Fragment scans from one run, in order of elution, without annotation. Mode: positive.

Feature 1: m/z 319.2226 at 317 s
81.0779 | 5
109.1021 | 5
111.1176 | 5
130.0506 | 5
133.0978 | 6
135.0799 | 5
137.1310 | 6
145.1033 | 11
149.0946 | 5
149.1300 | 7
162.0962 | 8
179.0844 | 6
223.0775 | 7
253.1853 | 8
254.2078 | 7
258.2690 | 6
271.2019 | 27
299.1972 | 7
300.2881 | 15
317.2122 | 100
317.2800 | 7
319.2194 | 26

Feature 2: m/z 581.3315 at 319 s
87.0401 | 8
89.0604 | 8
101.0587 | 8
115.0760 | 7
117.0916 | 6
133.0853 | 10
147.0980 | 6
153.0903 | 6
175.0947 | 5
175.1206 | 6
259.1279 | 5
266.1390 | 6
313.2572 | 5
393.2367 | 6
409.2207 | 7
411.2746 | 6
422.2242 | 6
465.3448 | 7
547.3185 | 6
578.3799 | 6
579.3488 | 23
581.3268 | 100

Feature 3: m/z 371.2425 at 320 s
121.1023 | 6
125.0972 | 9
164.9541 | 8
165.1251 | 6
189.1102 | 7
216.1793 | 6
227.0640 | 8
228.1222 | 13
251.1163 | 6
297.9821 | 7
299.1217 | 6
308.1197 | 6
313.1618 | 6
345.2071 | 7
348.7375 | 6
349.0152 | 13
351.8904 | 7
353.1609 | 6
356.1142 | 6
356.2128 | 8
369.3451 | 12
371.2445 | 100

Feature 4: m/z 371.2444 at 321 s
101.0684 | 10
189.1189 | 11
201.1599 | 9
211.0976 | 11
213.1802 | 10
214.9760 | 11
246.0874 | 9
262.1694 | 10
277.2140 | 10
279.9811 | 11
303.0934 | 18
311.0627 | 11
340.1523 | 9
347.2144 | 9
348.6662 | 9
349.0042 | 17
369.1797 | 10
369.2047 | 9
369.2328 | 11
369.2943 | 10
369.3483 | 42
371.2477 | 100

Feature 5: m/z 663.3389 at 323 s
89.0595 | 11
102.0656 | 5
133.0863 | 7
137.9639 | 5
177.1128 | 10
190.1296 | 5
195.1158 | 6
223.1349 | 5
228.1467 | 5
231.1561 | 7
249.1098 | 13
311.1878 | 6
370.2076 | 6
383.2634 | 6
397.2185 | 7
401.2094 | 6
444.2288 | 5
475.2206 | 8
624.3712 | 5
643.3621 | 10
661.3868 | 6
663.3364 | 100

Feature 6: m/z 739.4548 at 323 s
98.0587 | 13
133.0858 | 13
163.1108 | 14
176.1158 | 12
177.1098 | 17
184.0735 | 12
241.1267 | 16
271.1726 | 13
331.2106 | 14
351.2133 | 11
371.2419 | 11
391.2398 | 13
408.2607 | 11
411.2467 | 14
551.3394 | 14
552.3459 | 12
611.3604 | 20
719.4382 | 13
736.3934 | 14
737.4043 | 41
737.4930 | 100
739.4518 | 61

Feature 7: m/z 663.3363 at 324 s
139.1107 | 4
157.0969 | 6
173.1003 | 4
173.1178 | 6
177.1116 | 8
184.0751 | 6
187.0580 | 4
227.1293 | 6
245.1526 | 4
248.1332 | 4
249.1101 | 7
292.1634 | 4
337.2603 | 4
359.1770 | 5
363.1931 | 5
402.2609 | 5
437.2149 | 11
475.2411 | 8
571.9850 | 4
660.4610 | 5
661.3384 | 9
663.3358 | 100

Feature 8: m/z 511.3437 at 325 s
86.1089 | 6
122.1049 | 7
166.0855 | 6
182.1147 | 9
185.0709 | 8
189.1142 | 6
221.1344 | 7
230.1120 | 5
267.1971 | 5
358.9268 | 6
377.2139 | 6
397.2147 | 6
402.1841 | 7
439.3520 | 11
483.5781 | 7
495.2926 | 7
503.2549 | 7
508.3272 | 5
509.2944 | 6
509.3391 | 15
509.4274 | 7
511.3400 | 100

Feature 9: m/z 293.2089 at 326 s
81.0683 | 21
85.0292 | 17
95.0512 | 15
99.0792 | 21
101.0667 | 23
105.0471 | 15
109.0348 | 24
109.0996 | 20
113.0558 | 17
121.1034 | 15
133.1021 | 24
137.0999 | 15
151.1107 | 100
157.1006 | 15
171.0854 | 33
203.1810 | 26
221.0822 | 15
222.1472 | 16
223.1371 | 21
254.0211 | 26
267.0718 | 15
275.1943 | 31

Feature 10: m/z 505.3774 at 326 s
137.1319 | 3
169.0759 | 3
217.1144 | 3
225.0979 | 33
226.0958 | 6
235.1301 | 4
246.0195 | 3
347.1804 | 4
349.1893 | 3
350.2468 | 3
350.3173 | 100
351.3199 | 21
394.2215 | 3
435.3270 | 4
441.3293 | 3
454.3369 | 5
467.2981 | 6
471.3404 | 6
487.3722 | 4
502.3437 | 3
503.2665 | 8
503.3203 | 61

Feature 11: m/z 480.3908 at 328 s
131.0800 | 4
146.0911 | 3
149.0988 | 7
165.0243 | 4
199.1682 | 24
200.1023 | 19
220.1751 | 3
227.1293 | 4
281.2952 | 15
282.3012 | 5
306.1815 | 3
329.9672 | 5
350.3171 | 41
351.3201 | 16
369.1426 | 4
401.2401 | 4
405.1672 | 18
433.1653 | 4
459.1726 | 4
478.2935 | 3
478.4070 | 26
480.3919 | 100

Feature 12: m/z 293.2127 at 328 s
101.0570 | 6
105.0702 | 14
117.0732 | 6
122.0679 | 6
127.1140 | 6
135.1120 | 5
145.1004 | 7
146.1060 | 7
151.1137 | 8
163.1102 | 7
173.1219 | 6
178.1322 | 9
187.1057 | 8
197.0490 | 5
217.0493 | 5
223.1303 | 12
263.0525 | 6
274.2171 | 5
275.1609 | 6
281.0606 | 6
287.0847 | 6
293.2125 | 100

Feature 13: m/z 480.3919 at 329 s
113.0709 | 3
123.0898 | 3
199.1156 | 4
199.1706 | 15
200.1023 | 12
200.1738 | 5
220.1523 | 3
240.2753 | 4
281.2970 | 9
350.3169 | 49
351.3229 | 19
368.3320 | 3
369.1441 | 4
386.6936 | 3
387.1576 | 4
405.1683 | 7
423.1648 | 3
438.3927 | 3
445.3177 | 3
478.1925 | 3
478.4158 | 18
480.3908 | 100

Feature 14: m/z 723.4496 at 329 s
87.0427 | 16
115.0759 | 6
133.0853 | 29
159.1124 | 6
163.1176 | 6
171.1029 | 6
173.1226 | 9
201.0528 | 7
227.1231 | 7
232.1291 | 9
261.1338 | 7
377.2264 | 6
407.2433 | 11
451.2628 | 7
505.2491 | 7
521.3497 | 7
720.3575 | 8
720.4414 | 7
721.3605 | 14
721.4192 | 13
721.5003 | 7
723.4479 | 100

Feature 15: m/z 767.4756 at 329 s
125.0998 | 7
146.0942 | 18
171.0979 | 7
177.1138 | 13
211.0952 | 8
217.1045 | 7
227.1254 | 12
227.1989 | 11
232.1269 | 7
305.1969 | 7
354.6648 | 10
385.1396 | 8
393.2802 | 8
443.1435 | 9
451.2474 | 8
455.2247 | 7
579.3538 | 7
580.3666 | 9
764.4487 | 23
765.4014 | 23
765.4669 | 35
767.4711 | 100

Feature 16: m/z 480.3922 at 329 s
93.0681 | 2
97.0677 | 2
195.1212 | 3
199.1689 | 6
200.1046 | 7
281.2943 | 7
282.2989 | 3
295.2025 | 2
350.3190 | 34
351.3209 | 15
352.3165 | 2
368.3308 | 3
387.1420 | 2
405.1571 | 4
457.2211 | 3
477.2864 | 3
477.3592 | 2
477.8680 | 2
478.2777 | 2
478.3749 | 4
478.4159 | 11
480.3928 | 100

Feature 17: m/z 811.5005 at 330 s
91.0874 | 8
181.1230 | 8
254.1245 | 8
281.2486 | 9
307.1742 | 8
327.2037 | 11
337.1868 | 8
415.1176 | 8
453.2369 | 8
479.2410 | 10
537.3860 | 10
551.3138 | 8
632.3501 | 8
699.3740 | 8
803.2792 | 8
807.4104 | 12
807.4481 | 15
808.5386 | 8
808.9700 | 12
809.4182 | 13
809.4860 | 22
811.4968 | 100

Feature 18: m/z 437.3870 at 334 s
105.0697 | 1
107.0854 | 1
114.0553 | 1
133.0857 | 1
139.0899 | 1
140.0921 | 1
155.0774 | 1
157.0974 | 19
158.0947 | 1
174.0943 | 1
177.1109 | 1
245.1959 | 1
251.2337 | 1
261.2249 | 1
325.3245 | 1
326.3265 | 1
383.1542 | 1
427.2143 | 1
435.2641 | 2
435.3226 | 13
435.3710 | 12
437.3850 | 100

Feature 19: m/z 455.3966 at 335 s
132.1049 | 7
157.0975 | 50
174.1236 | 23
200.1199 | 7
239.0555 | 6
271.2426 | 7
272.1135 | 8
282.2801 | 60
284.2878 | 9
285.2669 | 7
325.3129 | 7
326.3138 | 8
333.2391 | 6
401.1565 | 6
421.1774 | 9
435.2792 | 7
437.3146 | 6
437.3771 | 6
438.3399 | 7
441.3206 | 8
453.3225 | 9
455.3960 | 100

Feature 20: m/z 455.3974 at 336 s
80.0567 | 6
128.1162 | 5
157.0999 | 22
174.1231 | 12
200.1344 | 7
211.1328 | 5
256.0331 | 4
276.2132 | 6
282.2796 | 58
283.2821 | 9
326.3068 | 9
369.0577 | 5
374.6980 | 4
391.6757 | 6
407.3754 | 5
430.2055 | 4
437.4007 | 5
438.3799 | 5
452.3743 | 5
453.2113 | 7
453.3654 | 7
455.3972 | 100

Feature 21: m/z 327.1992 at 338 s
91.0545 | 21
92.0545 | 8
95.0839 | 8
103.0580 | 9
139.1058 | 9
145.0984 | 9
148.0819 | 8
159.0132 | 13
165.1283 | 8
167.1423 | 9
195.1683 | 11
211.1666 | 8
223.2102 | 8
265.1723 | 8
275.0490 | 11
280.2502 | 9
297.1356 | 8
297.2484 | 10
307.2629 | 38
309.1838 | 10
325.2733 | 21
327.2015 | 100

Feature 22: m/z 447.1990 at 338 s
123.0426 | 13
165.0883 | 10
189.1618 | 11
201.1635 | 9
227.9766 | 9
255.1652 | 9
277.0060 | 10
282.2703 | 9
298.2598 | 10
362.1658 | 10
383.1576 | 23
401.1719 | 25
401.6747 | 13
402.1707 | 14
406.1681 | 9
411.2746 | 10
419.1775 | 100
427.3798 | 10
437.1922 | 51
442.1817 | 26
443.1995 | 11
445.3091 | 14

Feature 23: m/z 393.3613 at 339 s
85.0695 | 5
93.0710 | 7
105.0687 | 5
113.0693 | 15
133.0887 | 5
140.1042 | 5
183.0745 | 6
238.2203 | 5
245.0739 | 5
275.1884 | 5
281.2994 | 11
289.0744 | 5
294.2231 | 5
300.0540 | 6
301.0953 | 6
305.1307 | 7
341.1969 | 7
350.3176 | 6
381.2144 | 5
391.2471 | 8
391.3393 | 10
393.3592 | 100

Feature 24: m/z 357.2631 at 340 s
121.1000 | 4
129.1006 | 5
130.0936 | 4
137.0920 | 4
201.1161 | 4
203.1811 | 4
217.0750 | 4
229.0805 | 4
231.1780 | 4
251.1907 | 4
254.9355 | 4
259.0370 | 4
282.2760 | 9
296.1477 | 4
297.2857 | 5
298.3037 | 4
315.0290 | 4
339.2816 | 4
345.1933 | 5
347.2108 | 4
355.2829 | 8
357.2589 | 100

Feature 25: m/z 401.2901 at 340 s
109.0653 | 3
114.0565 | 4
121.1037 | 3
149.1364 | 5
171.1193 | 3
179.1115 | 3
199.0538 | 4
217.0377 | 3
243.2132 | 4
248.0980 | 3
259.9994 | 3
273.1631 | 4
282.2801 | 20
283.2860 | 5
287.9526 | 3
293.0177 | 3
299.2043 | 4
302.0105 | 3
383.3351 | 3
399.2817 | 4
399.3536 | 12
401.2895 | 100

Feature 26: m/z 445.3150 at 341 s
201.1531 | 3
224.1457 | 2
228.2640 | 2
245.1592 | 2
259.0032 | 3
272.1765 | 2
277.0005 | 6
282.2750 | 3
337.0598 | 3
363.3430 | 3
383.1400 | 5
383.1817 | 3
401.1658 | 4
402.1634 | 2
419.1776 | 18
420.1871 | 4
421.6696 | 2
437.1884 | 9
442.1954 | 4
443.1980 | 2
443.3224 | 3
445.3150 | 100

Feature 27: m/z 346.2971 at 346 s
93.0613 | 7
95.0846 | 13
99.0776 | 5
109.1000 | 6
111.1226 | 8
123.1175 | 6
125.1273 | 6
184.2051 | 6
198.1344 | 9
211.1508 | 8
255.2289 | 11
265.2405 | 6
282.2829 | 15
283.2816 | 100
284.2870 | 7
300.2941 | 9
327.1991 | 6
328.2933 | 15
333.1861 | 8
343.3374 | 10
344.2793 | 5
344.3377 | 51

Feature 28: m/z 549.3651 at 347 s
89.0549 | 10
95.0908 | 8
107.0873 | 9
145.0977 | 9
199.1220 | 10
210.1124 | 10
217.0850 | 8
227.1354 | 8
237.1614 | 16
252.1744 | 8
254.1782 | 11
265.1891 | 8
268.0870 | 8
276.1583 | 10
342.2047 | 9
343.2191 | 12
365.1763 | 8
419.2315 | 10
520.3257 | 9
546.3407 | 16
546.3752 | 11
547.3655 | 100

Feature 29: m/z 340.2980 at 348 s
91.0511 | 8
111.0956 | 3
113.0706 | 18
130.1006 | 5
133.0637 | 3
134.9994 | 3
141.0609 | 4
151.0266 | 3
156.0760 | 3
183.1118 | 3
185.0274 | 3
225.0946 | 3
256.0551 | 3
282.2157 | 4
282.2809 | 100
283.2580 | 4
302.1175 | 4
321.1934 | 5
326.3049 | 18
326.3323 | 6
338.2616 | 6
340.2946 | 17

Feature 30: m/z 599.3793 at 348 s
111.1150 | 66
113.1350 | 35
120.0648 | 36
120.0864 | 49
133.0846 | 55
155.0991 | 94
192.0774 | 44
199.1255 | 40
271.1789 | 47
275.1653 | 36
292.7127 | 36
313.1750 | 34
406.4845 | 35
439.2402 | 34
517.3138 | 45
517.3792 | 54
567.3470 | 35
584.4000 | 47
589.3367 | 43
596.8492 | 55
597.3301 | 83
597.3868 | 100
